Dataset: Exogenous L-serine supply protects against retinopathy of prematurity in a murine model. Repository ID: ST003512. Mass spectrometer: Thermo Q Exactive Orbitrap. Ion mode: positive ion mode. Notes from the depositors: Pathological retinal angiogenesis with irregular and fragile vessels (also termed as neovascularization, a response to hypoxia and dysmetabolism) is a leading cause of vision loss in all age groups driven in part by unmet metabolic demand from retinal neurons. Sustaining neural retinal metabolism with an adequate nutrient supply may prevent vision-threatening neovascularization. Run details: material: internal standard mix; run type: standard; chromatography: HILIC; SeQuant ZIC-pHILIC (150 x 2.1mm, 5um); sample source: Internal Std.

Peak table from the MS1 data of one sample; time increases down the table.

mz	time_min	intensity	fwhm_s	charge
128.0817	5.38	6.0e4	7	-
136.0867	5.38	5.3e4	5	-
89.0350	5.38	4.8e4	5	-
89.0714	5.38	4.7e4	5	-
141.0767	5.38	4.4e4	10	-
154.0970	5.38	4.3e4	5	-
156.0763	5.38	4.1e4	11	-
99.0668	5.38	3.7e4	7	-
123.0665	5.38	3.6e4	7	-
184.9202	5.38	3.5e4	7	-
115.0867	5.38	3.4e4	7	-
167.0923	5.38	3.4e4	8	-
179.0922	5.38	3.1e4	8	-
170.0919	5.38	2.9e4	5	-
153.0766	5.38	2.9e4	11	-
129.0657	5.38	2.9e4	7	-
131.0813	5.38	2.8e4	10	-
103.0868	5.38	2.7e4	12	-
163.0973	5.38	2.4e4	5	-
142.0973	5.38	2.3e4	7	-
127.0613	5.38	2.2e4	8	-
193.1077	5.38	2.0e4	8	-
145.0968	5.38	1.6e4	4	-
172.0711	5.38	1.5e4	19	-
173.1004	5.38	8.2e3	20	-
124.0756	5.38	6.5e3	8	-
132.0653	5.38	6.2e3	19	-
485.8399	5.41	5.5e4	13	-
487.8376	5.41	5.4e4	13	-
489.8348	5.41	1.9e4	15	-
223.8880	5.41	1.8e4	11	-
292.1201	5.41	1.0e4	118	-
226.9466	5.41	9.3e3	7	-
224.0441	5.41	8.2e3	48	-
224.9462	5.41	8.2e3	27	-
181.1217	5.41	7.7e3	37	-
140.1431	5.43	4.3e4	17	-
200.9330	5.43	2.8e4	17	-
184.0024	5.43	1.6e4	12	-
282.1901	5.43	9.5e3	28	-
163.1225	5.43	6.2e3	33	-
226.9505	5.45	5.2e4	19	-
199.0082	5.45	4.4e4	147	-
408.8703	5.45	3.7e4	20	-
307.9182	5.45	2.9e4	15	-
222.0241	5.45	1.5e4	29	-
300.9256	5.45	1.2e4	16	-
448.9670	5.45	1.0e4	9	-
292.0739	5.45	8.4e3	44	-
83.0860	5.45	7.5e3	19	-
225.0413	5.45	7.4e3	18	-
174.1847	5.45	6.9e3	11	-
165.0593	5.45	6.6e3	27	-
107.9670	5.47	4.0e4	16	-
367.8439	5.47	3.2e4	19	-
202.9313	5.47	1.2e4	16	-
272.9426	5.47	1.1e4	13	-
245.0582	5.47	1.1e4	20	-
292.0698	5.47	6.5e3	35	-
433.3298	5.47	6.3e3	23	-
406.8723	5.50	3.6e4	19	-
122.0092	5.50	2.7e4	8	-
267.0341	5.50	2.3e4	170	-
167.0177	5.50	1.9e4	138	-
223.8893	5.50	1.5e4	13	-
198.9874	5.50	1.5e4	61	-
123.9406	5.50	1.5e4	15	-
327.9692	5.50	1.1e4	7	-
199.9845	5.50	1.1e4	19	-
192.9438	5.50	8.3e3	8	-
187.1435	5.50	7.8e3	90	-
259.9811	5.52	4.8e4	16	-
106.0865	5.52	4.3e4	16	-
184.9203	5.52	4.0e4	9	-
170.1170	5.52	3.7e4	31	-
365.8457	5.52	3.5e4	19	-
270.9443	5.52	2.7e4	19	-
224.9485	5.52	2.5e4	17	-
298.9299	5.52	2.4e4	16	-
297.9221	5.52	1.4e4	20	-
410.8680	5.52	1.1e4	20	-
208.1267	5.52	1.1e4	161	-
226.9469	5.52	1.1e4	8	-
220.9501	5.52	9.8e3	12	-
156.9613	5.52	8.4e3	86	-
279.2308	5.52	6.8e3	21	-
276.1068	5.52	6.1e3	10	-
261.9766	5.54	2.6e4	15	-
202.1794	5.54	2.2e4	17	-
224.0095	5.54	1.9e4	20	-
218.9548	5.54	1.8e4	16	-
240.9946	5.54	1.4e4	16	-
138.0039	5.54	1.3e4	13	-
104.0371	5.54	1.1e4	37	-
204.0136	5.54	9.2e3	136	-
299.9177	5.54	8.0e3	11	-
337.9120	5.54	7.1e3	16	-
90.0376	5.56	1.8e4	17	-
197.9623	5.56	7.9e3	7	-
263.0808	5.56	7.0e3	13	-
369.8411	5.58	6.9e3	17	-
320.2420	5.58	6.6e3	21	-
189.0402	5.58	6.1e3	10	-
159.1123	5.60	2.8e4	22	-
161.0197	5.60	2.4e4	21	-
335.9138	5.60	1.9e4	16	-
124.1120	5.60	1.3e4	27	-
188.1274	5.60	1.2e4	32	-
314.1798	5.60	6.4e3	28	-
106.0323	5.63	2.4e4	23	-
275.9462	5.63	1.2e4	18	-
399.3455	5.63	7.4e3	13	-
309.2261	5.63	7.0e3	17	-
129.0544	5.63	6.8e3	12	-
240.1778	5.63	6.7e3	11	-
270.1537	5.63	6.6e3	17	-
469.9370	5.65	7.6e3	60	-
109.0649	5.65	6.6e3	49	-
138.0547	5.67	1.5e4	49	-
257.9543	5.67	1.2e4	247	-
152.9480	5.67	9.4e3	18	-
611.8561	5.67	7.9e3	13	-
194.9831	5.69	5.8e4	9	-
239.1745	5.69	4.6e4	16	-
241.9785	5.69	3.7e4	9	-
420.9511	5.69	6.7e3	31	-
133.0314	5.69	6.1e3	43	-
116.0819	5.71	2.1e4	8	-
139.0750	5.71	7.5e3	7	-
224.9566	5.74	9.9e3	22	-
105.9535	5.76	5.2e4	17	-
307.9402	5.76	9.1e3	9	-
135.1165	5.76	7.4e3	18	-
144.9504	5.78	3.5e4	28	-
310.9351	5.78	2.8e4	26	-
226.9960	5.78	2.2e4	25	-
428.9327	5.78	1.6e4	20	-
248.0188	5.78	7.2e3	12	-
78.3666	5.78	7.2e3	64	-
342.9741	5.78	7.1e3	60	-
210.0787	5.78	6.3e3	18	-
426.9353	5.80	2.9e4	20	-
83.0860	5.80	6.3e3	38	-
120.9930	5.82	7.2e3	20	-
163.0974	5.85	6.1e4	9	-
168.1126	5.85	6.0e4	5	-
169.0716	5.85	6.0e4	5	-
193.1077	5.85	6.0e4	5	-
165.1130	5.85	5.7e4	17	-
127.0501	5.85	5.6e4	5	-
184.1075	5.85	5.4e4	7	-
117.1023	5.85	5.4e4	5	-
195.0869	5.85	4.9e4	7	-
172.0710	5.85	4.5e4	11	-
99.0669	5.85	3.8e4	7	-
161.0916	5.85	3.8e4	5	-
139.0862	5.85	3.7e4	5	-
155.0811	5.85	3.6e4	5	-
99.0920	5.85	3.6e4	7	-
100.0396	5.85	3.3e4	5	-
89.0350	5.85	3.0e4	5	-
187.0034	5.85	2.7e4	7	-
164.0814	5.85	2.5e4	8	-
148.0865	5.85	2.4e4	7	-
150.0658	5.85	2.4e4	7	-
134.0710	5.85	2.2e4	5	-
132.0654	5.85	2.0e4	9	-
153.0654	5.85	1.6e4	12	-
150.0770	5.85	1.3e4	16	-
144.1015	5.85	8.0e3	13	-
436.9003	5.87	1.5e4	25	-
438.8984	5.87	1.3e4	25	-
307.9449	5.87	1.2e4	24	-
288.9832	5.87	6.6e3	17	-
105.9535	5.89	4.8e4	12	-
244.0163	5.89	4.4e4	24	-
241.1037	5.89	4.1e4	25	-
246.0190	5.89	3.9e4	21	-
267.0014	5.89	3.8e4	22	-
134.0809	5.89	3.0e4	15	-
153.9809	5.89	2.1e4	22	-
118.0792	5.89	1.6e4	20	-
305.9379	5.89	1.3e4	25	-
253.1273	5.89	1.1e4	29	-
249.0111	5.91	1.1e4	22	-
515.4109	5.91	8.1e3	12	-
326.8427	5.91	6.7e3	5	-
155.1061	5.91	6.6e3	9	-
246.0120	5.91	6.4e3	17	-
245.0894	5.96	1.4e4	21	-
356.2899	5.96	1.4e4	78	-
128.9532	5.96	1.0e4	22	-
165.0905	5.96	9.2e3	40	-
120.0175	5.96	6.7e3	20	-
153.0766	5.98	6.1e4	5	-
109.0762	5.98	5.6e4	5	-
123.0664	5.98	5.5e4	5	-
170.0918	5.98	5.4e4	5	-
108.0558	5.98	5.2e4	5	-
167.0922	5.98	5.0e4	7	-
99.0668	5.98	5.0e4	7	-
149.0818	5.98	4.9e4	7	-
179.0922	5.98	4.8e4	7	-
131.0813	5.98	4.1e4	7	-
89.0714	5.98	3.5e4	5	-
163.0973	5.98	3.4e4	5	-
96.0560	5.98	3.4e4	5	-
193.1077	5.98	3.3e4	5	-
141.0655	5.98	3.0e4	5	-
138.1023	5.98	2.9e4	11	-
142.0972	5.98	2.9e4	7	-
139.0612	5.98	2.8e4	4	-
89.0350	5.98	2.7e4	5	-
115.0503	5.98	2.5e4	8	-
135.0662	5.98	2.4e4	9	-
111.0667	5.98	2.3e4	5	-
150.0657	5.98	2.3e4	9	-
124.1119	5.98	7.8e3	31	-
124.0757	5.98	7.8e3	38	-
244.9517	6.00	8.1e3	8	-
91.0257	6.02	5.3e4	18	-
183.1010	6.02	4.7e4	26	-
320.2421	6.04	6.2e3	27	-
224.0441	6.07	7.8e3	111	-
160.0963	6.07	6.7e3	32	-
121.1011	6.09	7.6e3	75	-
447.3949	6.09	6.7e3	40	-
343.1303	6.09	6.5e3	25	-
420.9514	6.09	6.1e3	33	-
124.0392	6.11	2.9e4	24	-
152.9480	6.13	7.5e3	23	-
180.1013	6.15	8.5e3	49	-
93.0451	6.18	1.9e4	20	-
183.1932	6.18	1.1e4	27	-
78.3663	6.18	7.2e3	24	-
276.1068	6.18	7.0e3	73	-
429.0106	6.18	6.8e3	36	-
138.1275	6.20	1.7e4	23	-
265.0025	6.20	1.0e4	172	-
350.0725	6.20	6.6e3	24	-
212.1638	6.20	6.3e3	27	-
234.9111	6.22	6.9e3	32	-
174.1120	6.26	7.0e3	38	-
244.0920	6.26	6.9e3	68	-
371.1616	6.29	1.3e4	209	-
273.0390	6.29	8.7e3	100	-
225.9474	6.31	1.9e4	19	-
318.9377	6.31	6.7e3	32	-
342.9742	6.31	6.5e3	13	-
236.9093	6.31	6.4e3	13	-
183.0758	6.35	1.2e4	24	-
331.0630	6.38	1.5e4	57	-
326.8428	6.38	9.0e3	153	-
345.0967	6.38	8.0e3	102	-
169.1330	6.38	7.7e3	66	-
150.0263	6.38	7.5e3	84	-
351.0704	6.38	6.5e3	27	-
121.0315	6.40	9.4e3	28	-
203.0907	6.42	7.3e3	15	-
243.0831	6.44	1.4e4	23	-
356.2896	6.44	1.2e4	68	-
433.3301	6.44	7.5e3	36	-
399.3459	6.44	6.1e3	24	-
145.0131	6.47	3.9e4	33	-
385.1772	6.47	9.4e3	60	-
182.0806	6.47	9.3e3	49	-
159.0468	6.47	7.9e3	72	-
278.9022	6.47	7.7e3	79	-
388.3410	6.47	7.3e3	40	-
250.9992	6.49	1.1e4	247	-
251.0313	6.49	6.8e3	75	-
136.0867	6.51	6.2e4	4	-
151.0971	6.51	5.8e4	5	-
103.0868	6.51	5.7e4	5	-
167.0922	6.51	5.4e4	4	-
142.0972	6.51	4.6e4	7	-
149.0818	6.51	4.2e4	4	-
127.0613	6.51	3.3e4	8	-
114.0551	6.51	3.2e4	24	-
143.0813	6.51	3.0e4	5	-
141.0654	6.51	2.6e4	5	-
163.0973	6.51	2.6e4	5	-
193.1077	6.51	2.5e4	7	-
128.0453	6.51	2.5e4	5	-
168.1126	6.51	2.1e4	5	-
148.0865	6.51	1.8e4	8	-
134.0710	6.51	1.8e4	7	-
139.0863	6.51	1.7e4	9	-
150.0656	6.51	1.5e4	8	-
153.0654	6.51	1.3e4	10	-
150.0770	6.51	1.1e4	5	-
206.1023	6.51	8.5e3	8	-
99.0669	6.53	6.0e4	7	-
170.0919	6.53	6.0e4	4	-
123.0665	6.53	5.6e4	4	-
129.0657	6.53	5.0e4	4	-
153.0766	6.53	5.0e4	8	-
179.0921	6.53	4.5e4	8	-
145.0968	6.53	3.8e4	4	-
96.0560	6.53	3.1e4	5	-
127.0501	6.53	3.0e4	7	-
124.0505	6.53	3.0e4	7	-
100.0396	6.53	2.9e4	7	-
108.0558	6.53	2.8e4	7	-
147.0760	6.53	2.6e4	10	-
184.1075	6.53	2.6e4	7	-
99.0920	6.53	2.6e4	7	-
195.0870	6.53	2.4e4	7	-
72.0450	6.53	2.3e4	7	-
172.0711	6.53	2.3e4	4	-
102.0552	6.53	2.3e4	7	-
138.1023	6.53	2.2e4	7	-
155.0811	6.53	2.1e4	7	-
111.0667	6.53	2.1e4	7	-
151.0610	6.53	1.7e4	7	-
187.0033	6.53	1.4e4	9	-
166.0718	6.53	1.3e4	4	-
208.1181	6.53	1.2e4	5	-
90.0554	6.53	1.0e4	193	-
74.0853	6.53	9.7e3	59	-
179.1043	6.53	6.1e3	8	-
282.0510	6.56	8.0e3	52	-
144.9498	6.58	3.8e4	28	-
126.0548	6.58	1.5e4	163	-
196.8837	6.60	6.1e3	43	-
391.2829	6.63	7.1e3	43	-
221.9298	6.65	6.6e3	56	-
130.1849	6.67	2.8e4	8	-
469.9368	6.67	7.1e3	31	-
93.0702	6.67	6.3e3	27	-
141.0907	6.67	6.2e3	29	-
135.1166	6.69	7.3e3	42	-
78.3665	6.69	6.7e3	42	-
213.0726	6.72	8.2e3	84	-
172.1325	6.74	6.3e3	14	-
105.9535	6.76	6.0e4	11	-
156.9613	6.76	8.1e3	33	-
433.3300	6.76	7.5e3	45	-
145.0133	6.78	3.8e4	20	-
131.1559	6.78	1.9e4	17	-
135.0875	6.78	8.9e3	108	-
78.3662	6.78	7.0e3	15	-
124.1120	6.78	6.4e3	40	-
140.0815	6.80	5.9e4	5	-
87.0557	6.80	5.4e4	5	-
137.0818	6.80	3.7e4	5	-
89.0713	6.80	3.1e4	5	-
128.0818	6.80	3.1e4	7	-
115.0866	6.80	2.5e4	5	-
116.0819	6.80	2.4e4	8	-
156.0762	6.80	2.0e4	5	-
131.0812	6.80	2.0e4	5	-
103.0869	6.80	1.5e4	5	-
147.0760	6.80	1.2e4	5	-
167.0923	6.80	1.1e4	12	-
142.0972	6.80	1.1e4	12	-
87.0922	6.80	1.1e4	9	-
115.0502	6.80	9.9e3	25	-
150.0545	6.80	8.4e3	66	-
127.1229	6.80	6.3e3	15	-
130.1314	6.83	5.1e4	15	1
190.1284	6.83	1.3e4	13	-
311.0935	6.85	1.2e4	19	-
200.0730	6.87	6.1e3	42	-
144.9496	6.89	3.7e4	12	-
185.1166	6.89	8.7e3	36	-
163.0748	6.91	9.7e3	37	-
292.1201	6.91	9.3e3	63	-
231.0652	6.91	7.0e3	60	-
244.1899	6.91	6.3e3	71	-
316.9777	6.94	2.7e4	61	-
236.9155	6.94	2.5e4	161	-
240.0001	6.94	1.8e4	63	-
191.0539	6.94	1.7e4	225	-
220.9901	6.94	8.9e3	105	-
258.9748	6.94	8.1e3	64	-
182.1018	6.94	7.3e3	16	-
196.8837	6.94	6.7e3	20	-
352.9080	6.94	6.3e3	32	-
263.0368	6.96	6.0e4	158	-
234.9173	6.96	2.7e4	170	-
230.0491	6.96	1.9e4	80	-
396.9149	6.96	1.8e4	99	-
157.1695	6.96	1.7e4	458	-
165.0752	6.96	1.1e4	13	-
307.0265	6.98	5.1e4	127	-
145.0138	6.98	3.8e4	8	-
122.0575	6.98	9.2e3	24	-
350.0729	6.98	7.7e3	31	-
156.1491	6.98	7.1e3	97	-
225.0937	6.98	7.1e3	20	-
318.9378	6.98	6.5e3	15	-
631.8023	7.00	9.6e3	15	-
118.0319	7.00	8.4e3	165	-
183.0757	7.09	1.4e4	19	-
130.1862	7.09	1.2e4	16	-
74.0856	7.09	6.5e3	11	-
140.0339	7.11	8.1e3	17	-
251.0630	7.11	7.0e3	12	-
123.0844	7.14	5.2e4	31	-
